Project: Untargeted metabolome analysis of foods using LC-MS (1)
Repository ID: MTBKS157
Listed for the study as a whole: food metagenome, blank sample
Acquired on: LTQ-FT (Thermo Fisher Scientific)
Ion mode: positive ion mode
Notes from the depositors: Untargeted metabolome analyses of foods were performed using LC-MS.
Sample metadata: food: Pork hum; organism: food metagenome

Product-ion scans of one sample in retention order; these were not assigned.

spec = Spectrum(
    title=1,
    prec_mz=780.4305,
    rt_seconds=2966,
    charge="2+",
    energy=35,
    mz_array=[607.4044, 635.1961, 669.6604, 678.7086, 743.4230, 744.4432, 763.0079, 799.4882, 817.4573, 818.4518, 1027.5881, 1140.6257, 1141.7407, 1268.6992],
    intensity_array=[18, 24, 18, 78, 100, 28, 28, 36, 82, 29, 21, 33, 17, 26]
)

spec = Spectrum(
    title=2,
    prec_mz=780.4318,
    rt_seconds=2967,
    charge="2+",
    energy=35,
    mz_array=[607.3943, 634.9586, 669.5269, 678.4328, 743.4540, 762.6508, 799.4568, 817.5338, 953.4993, 1027.6302, 1122.5729, 1140.6855, 1250.7017, 1268.7003],
    intensity_array=[14, 14, 13, 51, 100, 24, 32, 89, 14, 21, 16, 38, 23, 53]
)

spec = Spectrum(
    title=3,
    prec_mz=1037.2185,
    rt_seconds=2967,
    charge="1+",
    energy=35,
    mz_array=[293.7273, 564.5526, 579.2733, 710.8410, 808.5468, 888.6747, 906.4583, 911.6202, 961.4670, 972.1982, 989.2345, 1010.3153, 1019.7880, 1020.7169],
    intensity_array=[27, 55, 24, 29, 24, 100, 100, 51, 26, 66, 53, 26, 24, 32]
)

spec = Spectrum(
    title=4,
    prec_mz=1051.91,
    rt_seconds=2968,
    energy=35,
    mz_array=[433.5214, 439.7665, 643.4297, 648.6997, 683.5253, 792.4047, 800.2906, 863.7371, 939.7258, 982.3845, 987.6973, 1017.4285, 1034.5657, 1035.5146],
    intensity_array=[33, 13, 38, 54, 13, 23, 33, 30, 100, 60, 46, 13, 38, 13]
)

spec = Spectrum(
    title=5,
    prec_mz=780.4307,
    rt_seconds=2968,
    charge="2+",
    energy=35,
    mz_array=[607.4189, 634.9188, 669.5185, 678.4568, 743.4318, 762.6559, 799.4789, 817.4466, 953.5220, 1027.5627, 1122.7345, 1140.7993, 1250.7866, 1268.8292],
    intensity_array=[14, 23, 18, 41, 95, 23, 32, 100, 12, 15, 11, 32, 15, 27]
)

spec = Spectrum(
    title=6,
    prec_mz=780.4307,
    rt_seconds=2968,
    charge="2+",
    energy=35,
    mz_array=[635.0382, 669.4901, 678.4290, 679.0839, 743.4944, 744.4667, 762.7093, 799.4641, 817.4228, 818.4991, 1027.5288, 1140.6272, 1141.6807, 1268.7831],
    intensity_array=[16, 18, 38, 29, 100, 27, 51, 32, 89, 28, 15, 32, 15, 42]
)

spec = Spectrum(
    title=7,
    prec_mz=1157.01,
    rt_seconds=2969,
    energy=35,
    mz_array=[466.4630, 512.5099, 783.6361, 804.5203, 840.7250, 921.5060, 945.5630, 992.7816, 1094.7278, 1095.9479, 1101.5277, 1132.6917, 1135.4246, 1137.3512],
    intensity_array=[18, 15, 22, 23, 16, 15, 35, 58, 16, 27, 47, 100, 43, 77]
)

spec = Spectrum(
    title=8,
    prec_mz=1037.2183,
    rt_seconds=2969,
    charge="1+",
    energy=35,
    mz_array=[368.2674, 534.2429, 561.5292, 799.9960, 819.7064, 826.3993, 845.6914, 856.7317, 906.4867, 908.9006, 981.0649, 982.1305, 1008.3912, 1019.5444],
    intensity_array=[24, 48, 71, 44, 64, 44, 26, 55, 61, 50, 100, 86, 33, 45]
)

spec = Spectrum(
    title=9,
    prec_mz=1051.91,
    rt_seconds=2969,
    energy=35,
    mz_array=[455.1389, 462.4179, 711.2540, 725.8005, 809.4990, 838.5679, 878.4752, 939.9951, 976.1785, 985.7159, 1019.8964, 1024.6499, 1034.7294, 1035.5231],
    intensity_array=[19, 46, 31, 49, 38, 56, 45, 33, 19, 51, 64, 100, 78, 69]
)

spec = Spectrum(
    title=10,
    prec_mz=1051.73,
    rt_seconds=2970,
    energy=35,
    mz_array=[590.4005, 708.5411, 821.3300, 861.5131, 880.3770, 883.0585, 883.9808, 922.5396, 929.7296, 1006.9888, 1013.9250, 1014.9827, 1016.7129, 1028.2308],
    intensity_array=[35, 21, 100, 20, 22, 52, 26, 26, 20, 41, 24, 30, 97, 21]
)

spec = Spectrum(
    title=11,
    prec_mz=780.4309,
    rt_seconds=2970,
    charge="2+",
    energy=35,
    mz_array=[607.3553, 669.6384, 678.4132, 679.0815, 743.4253, 744.3967, 762.7764, 799.4813, 817.4660, 818.5679, 1027.5596, 1140.5638, 1268.6937, 1269.6675],
    intensity_array=[17, 28, 28, 27, 100, 27, 28, 35, 88, 22, 23, 31, 28, 16]
)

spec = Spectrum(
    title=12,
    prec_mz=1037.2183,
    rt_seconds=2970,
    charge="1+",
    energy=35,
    mz_array=[410.1785, 442.3563, 449.3234, 481.1669, 742.6019, 852.6418, 889.2389, 907.6946, 936.3157, 981.2271, 984.3010, 1008.1997, 1010.6101, 1016.6685],
    intensity_array=[31, 19, 12, 21, 19, 25, 16, 15, 31, 100, 48, 53, 40, 25]
)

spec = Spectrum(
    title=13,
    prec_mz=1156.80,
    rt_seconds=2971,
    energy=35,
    mz_array=[371.2078, 598.1621, 838.4869, 931.8657, 948.3752, 1040.8185, 1041.6401, 1078.1774, 1092.0608, 1099.4182, 1115.3640, 1116.5217, 1127.5779, 1138.8860],
    intensity_array=[33, 24, 22, 52, 27, 24, 27, 29, 22, 22, 35, 26, 100, 24]
)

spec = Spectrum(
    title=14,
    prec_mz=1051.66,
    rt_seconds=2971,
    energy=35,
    mz_array=[474.4398, 583.2924, 687.3608, 792.1188, 819.6152, 829.4622, 927.7180, 935.9172, 943.1102, 1009.6995, 1023.7201, 1035.3439, 1035.9631],
    intensity_array=[12, 18, 16, 8, 15, 17, 20, 27, 5, 100, 22, 11, 15]
)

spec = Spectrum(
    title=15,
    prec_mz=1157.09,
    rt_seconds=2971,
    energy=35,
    mz_array=[359.9272, 472.4925, 747.3483, 793.3295, 800.3776, 863.5568, 968.2531, 975.4390, 1067.3678, 1108.3394, 1113.0671, 1131.8481, 1138.6825, 1143.6943],
    intensity_array=[18, 14, 14, 18, 10, 29, 14, 15, 100, 23, 15, 41, 12, 94]
)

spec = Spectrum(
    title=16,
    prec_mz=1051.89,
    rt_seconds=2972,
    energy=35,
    mz_array=[372.6625, 611.4140, 711.3672, 737.5806, 775.6200, 855.7937, 869.3486, 893.1873, 922.0115, 982.5095, 987.7148, 1007.9623, 1034.0251, 1036.7909],
    intensity_array=[33, 31, 39, 26, 26, 37, 25, 29, 38, 24, 100, 35, 38, 24]
)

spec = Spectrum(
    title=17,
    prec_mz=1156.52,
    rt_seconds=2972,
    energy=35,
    mz_array=[623.2173, 696.3962, 728.1631, 768.0928, 817.9753, 1005.4854, 1026.6284, 1034.9976, 1036.5972, 1081.5909, 1103.5697, 1134.2932, 1139.0500, 1141.7832],
    intensity_array=[77, 23, 38, 78, 24, 19, 91, 100, 65, 44, 33, 73, 73, 58]
)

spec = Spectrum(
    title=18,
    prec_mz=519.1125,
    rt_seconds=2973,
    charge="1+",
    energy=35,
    mz_array=[271.0875, 433.0425],
    intensity_array=[100, 11]
)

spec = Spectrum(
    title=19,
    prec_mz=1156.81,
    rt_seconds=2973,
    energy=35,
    mz_array=[400.1661, 511.5311, 536.1403, 622.3871, 772.4363, 838.3890, 848.5883, 865.0023, 897.5450, 955.6582, 1032.0505, 1084.0710, 1128.3280, 1139.3754],
    intensity_array=[18, 11, 21, 13, 14, 16, 6, 28, 69, 31, 29, 20, 55, 100]
)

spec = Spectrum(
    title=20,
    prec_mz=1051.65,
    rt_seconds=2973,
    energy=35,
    mz_array=[714.1499, 733.0657, 876.4945, 887.3744, 922.1611, 935.9086, 976.0907, 985.0767, 987.8201],
    intensity_array=[16, 28, 40, 26, 11, 25, 100, 58, 28]
)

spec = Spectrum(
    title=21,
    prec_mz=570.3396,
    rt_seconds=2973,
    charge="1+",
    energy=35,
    mz_array=[184.0247, 412.2582, 434.2821, 452.3179, 516.3323, 534.3740, 552.3537],
    intensity_array=[7, 5, 6, 74, 4, 46, 100]
)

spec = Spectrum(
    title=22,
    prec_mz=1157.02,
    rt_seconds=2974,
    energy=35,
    mz_array=[449.8321, 782.8124, 1064.0735, 1065.7844, 1071.6165, 1074.4194, 1078.9775, 1105.7290, 1115.3450, 1116.6377, 1126.8502, 1131.1398, 1140.5220, 1141.3939],
    intensity_array=[43, 40, 22, 35, 49, 23, 67, 49, 100, 22, 86, 51, 62, 65]
)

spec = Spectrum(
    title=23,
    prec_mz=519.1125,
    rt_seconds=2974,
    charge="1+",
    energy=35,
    mz_array=[271.0826, 433.1036],
    intensity_array=[100, 11]
)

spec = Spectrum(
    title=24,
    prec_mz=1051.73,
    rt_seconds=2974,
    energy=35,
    mz_array=[427.2473, 504.2690, 596.2743, 607.6497, 677.5363, 767.7604, 822.4510, 911.0024, 939.4388, 956.3362, 1016.3967, 1033.3911, 1034.1713, 1034.9750],
    intensity_array=[11, 13, 25, 14, 14, 100, 12, 16, 23, 31, 16, 56, 68, 55]
)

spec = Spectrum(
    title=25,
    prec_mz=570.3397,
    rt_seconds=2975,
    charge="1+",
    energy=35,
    mz_array=[184.1146, 412.2502, 434.3521, 452.3168, 516.3717, 534.4489, 552.3650],
    intensity_array=[6, 3, 7, 68, 9, 42, 100]
)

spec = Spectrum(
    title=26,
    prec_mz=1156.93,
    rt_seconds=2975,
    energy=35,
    mz_array=[462.1710, 712.7731, 736.7695, 783.3444, 794.0833, 862.6715, 885.5468, 956.6093, 1069.5734, 1077.1997, 1096.7987, 1097.6748, 1106.9653, 1139.6251],
    intensity_array=[40, 25, 33, 36, 35, 24, 41, 16, 24, 100, 41, 55, 88, 79]
)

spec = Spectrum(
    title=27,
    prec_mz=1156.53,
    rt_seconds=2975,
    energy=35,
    mz_array=[423.4752, 425.2714, 595.5233, 871.9785, 891.9496, 970.5524, 1059.1886, 1080.0417, 1086.3601, 1091.6339, 1127.9127, 1130.2501, 1138.7917, 1139.9650],
    intensity_array=[22, 24, 20, 87, 62, 38, 100, 37, 14, 27, 56, 42, 25, 23]
)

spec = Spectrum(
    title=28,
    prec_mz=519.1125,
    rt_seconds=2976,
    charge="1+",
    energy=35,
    mz_array=[271.0484, 433.1320],
    intensity_array=[100, 12]
)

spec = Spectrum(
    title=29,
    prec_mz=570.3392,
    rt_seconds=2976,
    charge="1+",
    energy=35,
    mz_array=[184.0857, 412.3165, 434.4084, 452.3104, 516.4089, 534.4566, 552.4382],
    intensity_array=[4, 2, 8, 70, 7, 51, 100]
)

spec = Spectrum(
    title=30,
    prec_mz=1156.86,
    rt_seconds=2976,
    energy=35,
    mz_array=[647.6077, 788.4980, 797.7189, 848.8401, 893.3978, 943.1949, 995.2727, 1011.5249, 1032.7540, 1080.3258, 1087.6753, 1114.1589, 1128.6573],
    intensity_array=[53, 83, 100, 53, 22, 21, 63, 16, 22, 22, 23, 34, 23]
)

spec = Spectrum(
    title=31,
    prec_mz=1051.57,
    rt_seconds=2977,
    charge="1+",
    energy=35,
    mz_array=[395.0822, 419.6911, 829.4194, 839.7871, 966.7203, 970.5254, 974.1703, 1006.3486, 1007.5057, 1022.8250, 1033.8101, 1038.3832, 1042.2159],
    intensity_array=[26, 18, 14, 8, 6, 47, 20, 26, 33, 29, 19, 100, 70]
)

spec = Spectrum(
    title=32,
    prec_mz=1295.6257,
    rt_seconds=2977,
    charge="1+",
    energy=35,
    mz_array=[619.4188, 868.0461, 990.0277, 1036.6936, 1117.1929, 1118.3911, 1186.4973, 1208.4968, 1209.4519, 1239.6376, 1245.5677, 1249.8141, 1251.8755, 1279.5369],
    intensity_array=[24, 33, 50, 33, 26, 19, 44, 100, 15, 48, 65, 18, 17, 74]
)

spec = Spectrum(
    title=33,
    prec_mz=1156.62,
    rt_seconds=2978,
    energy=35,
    mz_array=[656.7242, 765.2747, 794.7460, 836.8879, 848.3430, 883.0043, 938.7646, 957.9095, 1001.3466, 1026.3979, 1073.3890, 1091.0347, 1107.1521, 1133.8918],
    intensity_array=[30, 15, 15, 25, 27, 30, 20, 55, 39, 18, 21, 54, 100, 16]
)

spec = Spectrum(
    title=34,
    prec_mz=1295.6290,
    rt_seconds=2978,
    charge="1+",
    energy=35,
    mz_array=[394.4075, 521.5593, 601.2993, 731.3122, 898.9465, 1021.7687, 1082.4434, 1090.8883, 1096.4348, 1166.2374, 1208.3862, 1217.1953, 1222.4982, 1240.7344],
    intensity_array=[22, 25, 17, 23, 25, 59, 16, 20, 16, 99, 37, 26, 11, 100]
)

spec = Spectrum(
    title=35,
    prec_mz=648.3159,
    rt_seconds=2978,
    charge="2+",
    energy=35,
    mz_array=[474.6301, 493.1187, 503.7798, 549.9687, 566.1429, 581.8859, 606.0294, 612.0800, 630.2832, 637.2249, 738.6673, 742.1151, 847.8686, 849.4899],
    intensity_array=[42, 51, 60, 75, 41, 45, 49, 48, 43, 46, 100, 62, 38, 48]
)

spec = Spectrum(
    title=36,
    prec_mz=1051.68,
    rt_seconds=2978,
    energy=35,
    mz_array=[410.4582, 454.4039, 471.0739, 626.6210, 807.7850, 832.4851, 852.9247, 936.8962, 976.7340, 987.0785, 987.7378, 1034.9540, 1036.5807, 1038.7999],
    intensity_array=[40, 25, 24, 28, 17, 18, 100, 16, 58, 46, 18, 21, 74, 37]
)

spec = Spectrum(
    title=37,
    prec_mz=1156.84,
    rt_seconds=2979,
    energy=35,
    mz_array=[541.3455, 543.4661, 588.1481, 670.6642, 908.5757, 980.7913, 1025.6372, 1026.9058, 1057.8203, 1074.6196, 1082.6970, 1111.1604, 1125.9705, 1132.3831],
    intensity_array=[21, 54, 100, 21, 25, 28, 30, 44, 42, 24, 31, 44, 50, 98]
)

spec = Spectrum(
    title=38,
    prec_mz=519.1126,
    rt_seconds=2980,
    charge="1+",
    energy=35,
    mz_array=[271.1266, 272.1018, 433.0778, 434.0970],
    intensity_array=[100, 21, 12, 4]
)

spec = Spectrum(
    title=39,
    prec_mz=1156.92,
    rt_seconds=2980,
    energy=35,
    mz_array=[547.1967, 573.5259, 612.4548, 790.2937, 807.4149, 871.6300, 968.6477, 1007.8239, 1081.0331, 1094.6039, 1131.9211, 1138.4285, 1141.0278, 1148.7065],
    intensity_array=[14, 12, 12, 8, 11, 7, 10, 11, 18, 18, 43, 20, 100, 23]
)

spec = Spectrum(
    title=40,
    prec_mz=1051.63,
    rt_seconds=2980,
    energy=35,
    mz_array=[380.4580, 574.2526, 621.3591, 627.7054, 774.3394, 839.5488, 905.6478, 906.2843, 987.7314, 1010.6592, 1033.9045, 1034.8367],
    intensity_array=[32, 53, 20, 26, 7, 44, 44, 7, 100, 24, 16, 18]
)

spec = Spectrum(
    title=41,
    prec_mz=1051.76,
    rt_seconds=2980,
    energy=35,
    mz_array=[317.2400, 511.0212, 538.2273, 752.0914, 1042.0602],
    intensity_array=[20, 80, 30, 39, 100]
)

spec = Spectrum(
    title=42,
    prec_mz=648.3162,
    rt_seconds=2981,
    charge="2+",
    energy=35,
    mz_array=[262.1388, 430.0748, 513.2263, 533.9489, 568.3818, 593.1974, 598.3549, 599.4793, 611.4665, 614.8603, 618.3553, 633.4385, 801.4094, 896.7832],
    intensity_array=[45, 100, 46, 47, 58, 78, 40, 80, 61, 86, 48, 84, 56, 50]
)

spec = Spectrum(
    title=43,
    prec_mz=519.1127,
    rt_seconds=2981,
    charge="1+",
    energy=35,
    mz_array=[271.1242, 272.1041, 433.0585, 434.1484],
    intensity_array=[100, 43, 11, 6]
)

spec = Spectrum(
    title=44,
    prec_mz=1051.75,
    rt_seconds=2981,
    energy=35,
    mz_array=[397.2657, 461.2020, 508.2608, 556.3112, 747.3652, 824.4796, 829.1650, 832.9857, 885.6486, 909.6898, 987.7749, 1025.6046, 1026.6735, 1033.9612],
    intensity_array=[21, 44, 26, 29, 55, 62, 48, 44, 43, 54, 100, 84, 28, 48]
)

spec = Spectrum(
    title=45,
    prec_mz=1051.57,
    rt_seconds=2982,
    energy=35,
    mz_array=[441.3904, 458.4731, 661.8898, 849.6653, 871.1443, 872.3806, 920.3593, 934.5488, 936.1342, 969.0300, 987.6262, 989.1112, 993.4635, 1034.6240],
    intensity_array=[80, 18, 60, 45, 51, 29, 38, 19, 22, 30, 100, 35, 45, 50]
)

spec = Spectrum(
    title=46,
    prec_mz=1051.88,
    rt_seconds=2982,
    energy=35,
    mz_array=[663.6282, 758.3445, 877.2052, 909.4585, 915.0223, 939.6364, 969.3015, 987.5870, 993.7959, 1007.8948, 1013.9825, 1019.6193, 1023.7183, 1035.7700],
    intensity_array=[33, 39, 31, 27, 66, 100, 97, 24, 40, 26, 73, 87, 22, 23]
)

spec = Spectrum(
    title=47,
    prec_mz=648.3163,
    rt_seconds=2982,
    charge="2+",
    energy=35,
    mz_array=[448.1562, 519.3654, 562.2289, 591.6028, 612.1406, 616.2015, 619.5264, 630.7927, 636.2208, 682.6179, 782.8558, 849.6127, 865.9086, 923.6589],
    intensity_array=[35, 34, 31, 100, 49, 33, 36, 65, 26, 57, 26, 34, 34, 24]
)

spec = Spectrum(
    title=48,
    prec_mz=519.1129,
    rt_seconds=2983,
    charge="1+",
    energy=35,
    mz_array=[271.1173, 272.1146, 433.0404, 434.0620],
    intensity_array=[100, 48, 9, 6]
)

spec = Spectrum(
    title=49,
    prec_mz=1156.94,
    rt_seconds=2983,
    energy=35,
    mz_array=[472.6675, 810.5320, 883.8091, 922.6652, 962.3679, 966.3734, 1030.2056, 1037.2709, 1075.4178, 1126.7883, 1132.3979, 1134.3322, 1135.1494, 1144.5834],
    intensity_array=[36, 51, 49, 33, 52, 55, 55, 100, 77, 84, 90, 79, 39, 41]
)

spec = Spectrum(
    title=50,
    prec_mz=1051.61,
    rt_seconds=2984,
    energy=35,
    mz_array=[407.0543, 458.9507, 577.4347, 587.8358, 653.6090, 666.2134, 722.7439, 845.4330, 879.4037, 887.7782, 939.3322, 953.1738, 954.6567, 987.6888],
    intensity_array=[100, 51, 57, 23, 34, 81, 29, 40, 77, 67, 79, 49, 36, 55]
)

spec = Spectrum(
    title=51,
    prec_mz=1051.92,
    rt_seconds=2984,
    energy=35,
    mz_array=[486.2560, 566.4031, 845.7909, 859.3781, 893.7092, 898.8175, 921.6840, 940.0959, 978.2217, 987.0227, 1001.7302, 1006.7335, 1015.6989, 1035.7915],
    intensity_array=[9, 20, 21, 25, 24, 7, 16, 53, 20, 18, 100, 62, 20, 15]
)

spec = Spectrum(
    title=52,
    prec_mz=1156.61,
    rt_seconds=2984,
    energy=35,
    mz_array=[463.2465, 543.0576, 673.7060, 708.1867, 870.4883, 904.6542, 1022.1010, 1062.5173, 1071.8704, 1073.9769, 1079.3805, 1095.4331, 1121.4398, 1138.4501],
    intensity_array=[74, 24, 27, 33, 32, 26, 35, 25, 26, 34, 100, 21, 31, 75]
)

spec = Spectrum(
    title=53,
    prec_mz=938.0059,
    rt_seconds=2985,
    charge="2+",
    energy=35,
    mz_array=[743.4163, 744.4480, 784.0255, 792.6774, 827.1281, 836.1923, 920.7178, 922.4724, 1132.5957, 1133.6489, 1342.6091, 1343.8163, 1455.7821, 1456.7327],
    intensity_array=[65, 16, 9, 48, 22, 51, 11, 27, 100, 44, 16, 10, 24, 18]
)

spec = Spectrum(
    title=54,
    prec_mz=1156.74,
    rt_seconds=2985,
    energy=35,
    mz_array=[559.8379, 595.8918, 719.6289, 726.6359, 817.7535, 883.1907, 914.6837, 993.4041, 1054.9274, 1080.2466, 1090.1781, 1091.1414, 1101.6257, 1138.5127],
    intensity_array=[39, 10, 68, 16, 10, 100, 21, 29, 51, 22, 12, 30, 28, 47]
)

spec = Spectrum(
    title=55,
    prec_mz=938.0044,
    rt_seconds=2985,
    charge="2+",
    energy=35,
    mz_array=[728.4615, 743.4459, 783.6113, 792.5334, 827.2065, 836.0082, 920.2028, 922.4902, 1132.0525, 1132.6981, 1342.7408, 1455.7972, 1583.8494, 1876.4181],
    intensity_array=[12, 61, 9, 34, 15, 40, 10, 22, 8, 100, 20, 31, 9, 8]
)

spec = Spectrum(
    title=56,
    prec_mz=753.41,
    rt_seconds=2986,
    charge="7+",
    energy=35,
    mz_array=[718.0407, 818.0537, 821.3665, 887.1392, 934.1830, 1035.6356, 1875.6708, 1885.7991, 1916.7406, 1977.8337, 1983.4440, 1986.6586, 1989.4218, 1994.7540],
    intensity_array=[39, 48, 94, 30, 58, 25, 33, 45, 28, 100, 28, 55, 34, 33]
)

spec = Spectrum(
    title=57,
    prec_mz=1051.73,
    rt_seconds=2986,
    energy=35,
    mz_array=[728.5384, 829.4276, 839.7120, 850.5372, 854.7966, 887.7592, 905.4972, 918.5496, 956.5549, 973.6418, 976.5723, 987.6736, 1029.9208, 1034.9412],
    intensity_array=[20, 35, 37, 62, 32, 22, 27, 38, 29, 37, 28, 100, 90, 23]
)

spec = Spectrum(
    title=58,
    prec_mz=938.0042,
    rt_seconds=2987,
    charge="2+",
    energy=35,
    mz_array=[743.3620, 792.5623, 809.3236, 817.9592, 826.9845, 836.0158, 920.1796, 922.4191, 1132.5271, 1203.6896, 1342.7480, 1455.6346, 1583.7791, 1817.4100],
    intensity_array=[64, 29, 7, 7, 12, 43, 14, 22, 100, 7, 20, 26, 7, 31]
)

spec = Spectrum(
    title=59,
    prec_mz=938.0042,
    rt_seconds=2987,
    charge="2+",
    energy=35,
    mz_array=[743.3530, 744.4883, 783.9429, 792.6519, 827.2849, 836.2083, 920.5341, 922.5246, 1132.5641, 1133.7087, 1342.7351, 1343.7518, 1455.7819, 1456.8370],
    intensity_array=[68, 18, 9, 40, 12, 54, 16, 22, 100, 52, 17, 9, 29, 13]
)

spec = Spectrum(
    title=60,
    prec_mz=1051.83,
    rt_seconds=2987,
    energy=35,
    mz_array=[791.7028, 867.5746, 911.0889, 939.6118, 985.3662, 986.4312, 987.5271, 990.6113, 1007.9663, 1009.7551, 1017.1765, 1029.0436, 1035.4572, 1037.7980],
    intensity_array=[28, 32, 16, 100, 38, 29, 69, 32, 14, 24, 49, 28, 28, 65]
)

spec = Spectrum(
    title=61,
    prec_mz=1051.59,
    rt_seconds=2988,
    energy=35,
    mz_array=[560.3112, 609.4742, 638.3381, 676.7471, 680.3817, 711.8176, 779.7971, 938.7607, 948.9913, 952.8119, 985.2003, 1019.6487, 1033.5713, 1035.3621],
    intensity_array=[66, 42, 60, 51, 43, 48, 49, 67, 100, 56, 90, 72, 59, 88]
)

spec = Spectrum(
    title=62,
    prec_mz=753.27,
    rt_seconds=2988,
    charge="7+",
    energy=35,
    mz_array=[739.7557, 818.0960, 821.5049, 934.0109, 1034.5601, 1035.5846, 1880.5061, 1892.4586, 1935.2303, 1940.0804, 1960.5614, 1985.1238, 1995.0040, 1996.4690],
    intensity_array=[12, 38, 24, 35, 14, 17, 43, 25, 12, 18, 100, 35, 45, 37]
)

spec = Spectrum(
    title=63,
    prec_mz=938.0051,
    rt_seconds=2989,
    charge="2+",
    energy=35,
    mz_array=[725.4607, 743.4785, 783.9814, 792.5323, 827.2398, 836.1452, 917.8524, 920.3030, 922.4638, 1132.5500, 1203.7947, 1342.6591, 1455.7743, 1583.8861],
    intensity_array=[8, 60, 13, 37, 11, 29, 8, 19, 28, 100, 11, 17, 38, 8]
)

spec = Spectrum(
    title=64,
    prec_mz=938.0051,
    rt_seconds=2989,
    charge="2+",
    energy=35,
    mz_array=[743.3900, 744.4905, 792.6564, 827.1907, 836.0046, 836.6149, 920.0352, 922.5062, 1132.6061, 1133.6494, 1342.6803, 1343.7614, 1455.7301, 1456.7689],
    intensity_array=[56, 23, 32, 11, 27, 15, 12, 17, 100, 36, 20, 12, 19, 16]
)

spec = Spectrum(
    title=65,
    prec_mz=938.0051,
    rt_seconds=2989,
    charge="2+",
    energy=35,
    mz_array=[743.4216, 744.5073, 792.4728, 793.1022, 836.2975, 837.0608, 920.6868, 922.4495, 1132.5488, 1133.6139, 1134.5847, 1342.8148, 1455.8412, 1456.8629],
    intensity_array=[92, 42, 25, 23, 72, 16, 26, 28, 100, 90, 27, 16, 34, 27]
)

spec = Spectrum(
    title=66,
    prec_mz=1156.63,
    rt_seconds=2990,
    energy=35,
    mz_array=[457.7753, 509.3968, 574.1406, 717.9843, 943.1564, 991.4235, 993.8071, 1046.5679, 1094.3772, 1096.9393, 1117.2350, 1119.7224, 1124.5334, 1146.5011],
    intensity_array=[35, 30, 39, 25, 24, 30, 65, 27, 33, 38, 100, 92, 29, 63]
)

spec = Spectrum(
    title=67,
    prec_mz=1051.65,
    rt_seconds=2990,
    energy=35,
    mz_array=[622.9980, 730.5319, 747.8806, 802.4117, 828.2452, 875.7965, 887.8198, 904.5074, 984.7954, 987.8080, 991.0669, 1034.8431, 1038.1548, 1038.9045],
    intensity_array=[20, 22, 43, 20, 18, 36, 42, 19, 57, 43, 58, 41, 100, 70]
)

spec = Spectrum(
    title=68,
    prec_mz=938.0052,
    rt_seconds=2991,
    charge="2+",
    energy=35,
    mz_array=[728.7790, 743.4183, 744.4263, 784.1562, 792.8254, 827.6258, 836.5617, 922.4698, 923.4789, 1132.5254, 1133.6042, 1134.6655, 1456.8302, 1584.8143],
    intensity_array=[16, 65, 60, 16, 41, 24, 82, 21, 20, 77, 100, 21, 32, 24]
)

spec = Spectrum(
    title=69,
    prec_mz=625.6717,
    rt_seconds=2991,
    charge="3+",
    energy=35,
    mz_array=[292.2224, 557.9290, 567.0367, 614.0406, 672.0218, 728.6668, 743.4422, 744.4260, 783.8597, 792.7424, 821.2936, 827.2825, 835.9760, 836.6934],
    intensity_array=[15, 10, 63, 30, 17, 39, 31, 10, 16, 100, 16, 13, 48, 25]
)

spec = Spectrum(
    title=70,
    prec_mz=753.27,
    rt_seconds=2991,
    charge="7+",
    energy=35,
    mz_array=[1869.4363, 1898.7489, 1907.4695, 1910.9869, 1914.2537, 1918.7665, 1936.2484, 1940.0385, 1959.7914, 1963.4000, 1970.9347, 1975.3964, 1989.8075, 1994.0305],
    intensity_array=[13, 8, 13, 10, 46, 6, 100, 7, 6, 6, 6, 7, 41, 30]
)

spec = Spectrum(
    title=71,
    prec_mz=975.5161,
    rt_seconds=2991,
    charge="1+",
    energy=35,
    mz_array=[650.5904, 740.5001, 743.4654, 795.8109, 807.5894, 821.3955, 843.9499, 861.8688, 876.5841, 903.2647, 945.5894, 947.2651, 950.2269, 957.1525],
    intensity_array=[22, 56, 39, 18, 29, 28, 38, 31, 29, 100, 22, 50, 64, 27]
)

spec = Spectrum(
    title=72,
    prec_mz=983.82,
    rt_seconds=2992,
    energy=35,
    mz_array=[498.9492, 610.2336, 844.3639, 910.0830, 922.6854, 927.1118, 933.0256, 939.4956, 952.7415, 953.6707, 958.0347, 967.2117, 971.5603, 972.8986],
    intensity_array=[32, 24, 36, 52, 46, 39, 67, 29, 40, 64, 100, 80, 32, 69]
)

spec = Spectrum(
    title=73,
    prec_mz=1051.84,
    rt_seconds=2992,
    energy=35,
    mz_array=[517.3618, 640.4560, 708.1129, 829.6610, 887.3469, 906.6118, 939.8646, 940.4923, 961.2559, 971.7468, 987.5514, 1018.4744, 1033.6017, 1035.8622],
    intensity_array=[72, 37, 48, 38, 38, 48, 26, 73, 65, 37, 100, 70, 64, 45]
)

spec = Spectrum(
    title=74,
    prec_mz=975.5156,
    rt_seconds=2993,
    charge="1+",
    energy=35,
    mz_array=[565.1916, 609.4467, 617.7955, 647.5236, 758.1821, 847.3067, 903.6972, 919.5083, 940.5098, 947.5071, 948.5273, 951.7604, 953.0427, 957.3333],
    intensity_array=[16, 16, 17, 56, 58, 31, 47, 67, 31, 47, 74, 50, 46, 100]
)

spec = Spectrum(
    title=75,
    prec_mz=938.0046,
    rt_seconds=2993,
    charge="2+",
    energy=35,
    mz_array=[728.8804, 743.4407, 744.4594, 792.9211, 836.3881, 922.5350, 923.4899, 1132.5803, 1133.6580, 1134.7479, 1342.8286, 1343.8846, 1456.0078, 1456.8513],
    intensity_array=[15, 70, 43, 63, 85, 17, 15, 100, 85, 20, 17, 25, 17, 27]
)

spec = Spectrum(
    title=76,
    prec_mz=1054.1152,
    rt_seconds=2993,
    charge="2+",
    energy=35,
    mz_array=[939.0562, 939.6692, 956.5411, 995.7623, 1094.7050, 1151.7880, 1365.8040, 1460.9220, 1462.0052, 1666.9021, 1667.9417, 1943.7186, 1959.6233, 1992.6160],
    intensity_array=[32, 23, 17, 59, 14, 24, 11, 21, 11, 15, 11, 12, 26, 100]
)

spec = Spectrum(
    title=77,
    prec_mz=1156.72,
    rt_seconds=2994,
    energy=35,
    mz_array=[359.2134, 410.3210, 487.4332, 528.1349, 684.0132, 871.9731, 957.7169, 966.2000, 1001.2688, 1016.1838, 1081.8149, 1134.2224, 1135.8572, 1139.1226],
    intensity_array=[9, 26, 14, 17, 50, 100, 11, 55, 63, 50, 96, 95, 37, 64]
)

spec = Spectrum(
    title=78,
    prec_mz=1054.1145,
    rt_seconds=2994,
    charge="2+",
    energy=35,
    mz_array=[898.6924, 939.2192, 941.1130, 956.4207, 995.8292, 1094.6624, 1151.7188, 1460.9489, 1462.0431, 1666.8719, 1667.9069, 1951.1117, 1966.8221, 1999.8783],
    intensity_array=[21, 60, 24, 25, 100, 24, 49, 45, 29, 26, 22, 21, 24, 31]
)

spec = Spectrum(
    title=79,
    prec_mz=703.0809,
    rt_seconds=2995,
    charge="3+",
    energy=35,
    mz_array=[588.3782, 626.4321, 654.7417, 664.1703, 665.3853, 683.5649, 834.1288, 939.2338, 995.7739, 1841.6868, 1944.6359, 1948.6058, 1982.8387, 1986.5886],
    intensity_array=[10, 11, 4, 100, 4, 5, 19, 92, 57, 4, 14, 18, 14, 19]
)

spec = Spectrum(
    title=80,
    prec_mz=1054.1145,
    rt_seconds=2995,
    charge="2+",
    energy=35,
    mz_array=[939.1018, 995.5544, 1013.3186, 1094.7053, 1151.8977, 1365.8138, 1461.0629, 1666.9285, 1824.2483, 1904.0614, 1942.6520, 1972.6305, 1990.1926, 1993.9485],
    intensity_array=[63, 100, 20, 20, 57, 21, 56, 31, 51, 27, 90, 35, 58, 40]
)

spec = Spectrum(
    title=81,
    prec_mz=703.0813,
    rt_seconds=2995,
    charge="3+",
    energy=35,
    mz_array=[626.2072, 664.0232, 834.0891, 939.0444, 995.5778, 1864.4905, 1889.4283, 1898.9915, 1910.3961, 1941.0914, 1966.4218, 1986.5364, 1988.2751, 1998.2042],
    intensity_array=[12, 100, 12, 82, 50, 10, 37, 15, 44, 19, 10, 13, 14, 45]
)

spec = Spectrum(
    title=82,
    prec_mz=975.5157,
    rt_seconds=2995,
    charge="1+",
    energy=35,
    mz_array=[615.3695, 635.7127, 636.6310, 795.4313, 836.4894, 867.6204, 902.9273, 927.2292, 939.9123, 942.1069, 947.5195, 948.4434, 957.1473, 957.8788],
    intensity_array=[71, 39, 22, 23, 28, 21, 41, 38, 29, 35, 47, 100, 57, 26]
)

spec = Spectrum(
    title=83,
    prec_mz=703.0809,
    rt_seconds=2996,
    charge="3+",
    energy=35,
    mz_array=[576.6699, 588.4677, 626.4779, 654.7761, 664.1708, 683.5523, 834.1901, 939.2354, 995.8245, 1888.4783, 1951.1390, 1967.3964, 1996.6432, 1997.8502],
    intensity_array=[5, 8, 14, 8, 99, 5, 22, 100, 59, 13, 10, 8, 15, 8]
)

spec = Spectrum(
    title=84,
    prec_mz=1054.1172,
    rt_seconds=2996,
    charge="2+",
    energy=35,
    mz_array=[898.7621, 939.3074, 956.5242, 995.8203, 1013.5479, 1094.6865, 1151.8208, 1209.6179, 1365.7616, 1460.9662, 1461.9601, 1666.9451, 1668.0133, 1932.5334],
    intensity_array=[17, 70, 26, 100, 13, 18, 49, 13, 19, 47, 27, 32, 15, 29]
)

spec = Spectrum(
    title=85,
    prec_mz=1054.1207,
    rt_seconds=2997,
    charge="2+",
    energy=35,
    mz_array=[939.0104, 956.5413, 995.6365, 1151.8237, 1264.7644, 1460.9501, 1666.9866, 1846.3485, 1929.3470, 1930.6984, 1949.3549, 1958.0458, 1979.6355, 1986.9543],
    intensity_array=[62, 31, 100, 59, 25, 53, 36, 49, 55, 31, 37, 24, 36, 29]
)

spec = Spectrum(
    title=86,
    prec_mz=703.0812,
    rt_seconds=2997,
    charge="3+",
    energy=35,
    mz_array=[626.3751, 664.0370, 683.4800, 834.1154, 939.0671, 995.6148, 1735.0862, 1855.3884, 1900.4044, 1957.1251, 1967.3304, 1968.1908, 1987.3505, 1999.4037],
    intensity_array=[7, 100, 6, 13, 85, 56, 6, 7, 6, 6, 52, 8, 7, 77]
)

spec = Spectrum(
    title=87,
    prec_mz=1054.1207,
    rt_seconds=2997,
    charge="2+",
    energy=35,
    mz_array=[939.4418, 940.1239, 956.5223, 957.5820, 996.0978, 1151.7404, 1152.7688, 1460.9044, 1461.9310, 1667.9452, 1972.0035, 1975.6077, 1990.4084, 1996.0404],
    intensity_array=[48, 19, 22, 18, 100, 26, 27, 22, 29, 17, 18, 31, 23, 37]
)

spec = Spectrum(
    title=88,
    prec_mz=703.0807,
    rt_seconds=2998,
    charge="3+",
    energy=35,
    mz_array=[547.9675, 588.8190, 626.4424, 664.2250, 665.7189, 834.0029, 834.6761, 939.2200, 940.1857, 995.8046, 1879.1879, 1956.1707, 1980.0730, 1981.5050],
    intensity_array=[3, 5, 11, 100, 3, 14, 6, 98, 3, 54, 9, 3, 17, 12]
)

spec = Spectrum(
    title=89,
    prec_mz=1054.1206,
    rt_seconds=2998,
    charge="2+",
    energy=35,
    mz_array=[898.8064, 939.0254, 956.4711, 995.5488, 1094.7395, 1151.7537, 1209.7065, 1264.7972, 1365.8927, 1460.8878, 1667.0211, 1971.2084, 1976.9241, 1995.2727],
    intensity_array=[18, 68, 35, 100, 14, 50, 20, 15, 26, 51, 38, 20, 20, 29]
)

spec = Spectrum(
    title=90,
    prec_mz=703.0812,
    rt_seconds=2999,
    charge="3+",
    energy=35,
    mz_array=[664.0899, 833.9680, 939.1136, 995.5832, 1924.6190, 1938.0505, 1942.4965, 1950.7089, 1951.4230, 1970.7766, 1975.0686, 1987.2032, 1997.4391, 1999.7452],
    intensity_array=[83, 18, 91, 87, 17, 63, 23, 16, 43, 12, 36, 17, 100, 73]
)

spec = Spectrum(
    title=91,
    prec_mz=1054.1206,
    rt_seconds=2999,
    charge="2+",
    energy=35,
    mz_array=[939.1149, 939.7864, 941.5446, 956.5323, 995.9797, 996.6368, 1095.6708, 1151.7421, 1152.8086, 1460.8972, 1461.9437, 1667.9695, 1961.4846, 1984.9218],
    intensity_array=[31, 56, 26, 25, 100, 27, 22, 47, 34, 25, 45, 26, 26, 37]
)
